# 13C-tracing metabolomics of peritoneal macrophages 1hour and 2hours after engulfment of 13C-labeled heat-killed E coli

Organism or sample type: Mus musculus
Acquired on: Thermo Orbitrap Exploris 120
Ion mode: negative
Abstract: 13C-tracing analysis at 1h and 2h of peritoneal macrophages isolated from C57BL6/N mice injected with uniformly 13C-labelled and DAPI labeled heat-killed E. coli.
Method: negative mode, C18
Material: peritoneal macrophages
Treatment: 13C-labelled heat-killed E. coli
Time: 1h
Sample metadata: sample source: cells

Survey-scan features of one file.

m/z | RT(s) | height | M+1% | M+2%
254.927 | 227 | 1.9e5 | - | -
199.897 | 227 | 1.8e5 | - | -
329.288 | 227 | 1.8e5 | - | -
136.899 | 227 | 1.5e5 | - | -
212.926 | 227 | 1.5e5 | - | -
274.888 | 227 | 1.3e5 | - | -
432.839 | 227 | 1.1e5 | - | -
221.067 | 227 | 1.0e5 | - | -
164.889 | 227 | 9.2e4 | - | -
257.922 | 227 | 9.1e4 | - | -
293.899 | 227 | 9.0e4 | - | -
157.123 | 227 | 3.9e5 | - | -
258.918 | 227 | 3.5e5 | - | -
390.829 | 227 | 1.1e5 | 37 | -
315.254 | 227 | 4.8e5 | 22 | -
158.993 | 227 | 1.8e5 | - | -
180.860 | 227 | 1.2e5 | - | -
171.139 | 228 | 3.2e5 | - | -
116.934 | 228 | 1.6e5 | - | -
172.958 | 228 | 1.5e5 | - | -
158.893 | 228 | 1.5e5 | - | -
584.357 | 228 | 1.2e5 | - | -
88.988 | 228 | 2.4e5 | - | -
179.944 | 228 | 1.5e5 | - | -
312.856 | 228 | 1.1e5 | - | -
394.821 | 228 | 1.3e5 | 27 | -
143.916 | 228 | 1.1e5 | - | -
197.808 | 229 | 5.6e5 | - | -
94.981 | 229 | 4.7e5 | - | -
195.811 | 229 | 4.4e5 | - | -
199.805 | 229 | 2.8e5 | - | -
274.880 | 229 | 1.8e5 | - | -
184.986 | 229 | 1.2e5 | - | -
260.914 | 229 | 1.0e5 | - | -
309.856 | 229 | 9.0e4 | - | -
150.890 | 229 | 2.9e5 | - | -
299.044 | 229 | 1.4e5 | - | -
216.854 | 229 | 1.0e6 | - | -
191.020 | 229 | 2.6e5 | 12 | -
354.852 | 229 | 2.3e5 | 30 | -
240.077 | 229 | 2.0e5 | - | -
132.900 | 229 | 8.5e5 | - | -
298.865 | 229 | 9.3e4 | - | -
96.970 | 230 | 8.1e5 | - | -
238.870 | 230 | 2.4e5 | - | -
336.796 | 230 | 2.2e5 | - | -
116.934 | 230 | 1.6e5 | - | -
338.989 | 230 | 1.6e5 | - | -
199.170 | 230 | 1.3e5 | - | -
196.895 | 230 | 2.6e5 | - | -
155.002 | 230 | 4.7e5 | - | -
337.797 | 230 | 3.7e5 | - | -
334.798 | 230 | 3.0e5 | - | -
217.854 | 231 | 2.8e5 | - | -
78.959 | 231 | 2.1e5 | - | -
132.923 | 231 | 1.5e5 | - | -
158.893 | 231 | 1.3e5 | - | -
214.859 | 231 | 1.3e5 | - | -
161.100 | 231 | 2.8e5 | - | -
352.856 | 231 | 1.9e5 | 25 | -
176.936 | 231 | 1.7e5 | - | -
208.935 | 231 | 9.5e4 | - | -
294.831 | 232 | 5.6e5 | 30 | -
342.798 | 232 | 2.1e5 | - | -
256.902 | 232 | 1.5e5 | - | -
339.796 | 232 | 2.4e5 | - | -
340.796 | 233 | 5.4e5 | - | -
338.795 | 233 | 4.2e5 | - | -
132.923 | 233 | 9.6e4 | - | -
174.887 | 233 | 1.9e5 | - | -
117.929 | 234 | 8.2e5 | - | -
158.893 | 234 | 1.3e5 | - | -
132.900 | 235 | 4.6e5 | - | -
256.846 | 235 | 2.5e5 | - | -
114.934 | 235 | 3.4e5 | - | -
158.893 | 235 | 1.3e5 | - | -
195.906 | 236 | 7.3e5 | - | -
94.925 | 236 | 2.0e5 | - | -
92.928 | 236 | 2.9e5 | - | -
339.003 | 237 | 1.7e5 | 23 | -
134.896 | 237 | 1.3e5 | - | -
195.906 | 238 | 8.0e5 | 9 | -
192.911 | 238 | 2.8e5 | - | -
273.883 | 238 | 1.3e5 | - | -
222.937 | 238 | 1.0e5 | - | -
99.006 | 238 | 2.8e5 | - | -
158.893 | 239 | 1.5e5 | - | -
118.970 | 239 | 9.6e4 | - | -
181.009 | 239 | 9.3e4 | - | -
272.883 | 239 | 6.2e5 | - | -
84.991 | 239 | 1.1e5 | - | -
246.981 | 239 | 9.9e4 | - | -
204.971 | 239 | 1.1e5 | - | -
160.893 | 240 | 3.0e5 | - | -
116.972 | 240 | 2.2e5 | - | -
158.893 | 241 | 1.7e5 | - | -
162.893 | 241 | 4.5e5 | - | -
161.894 | 241 | 1.8e5 | - | -
135.895 | 242 | 3.9e5 | - | -
135.895 | 242 | 3.6e5 | - | -
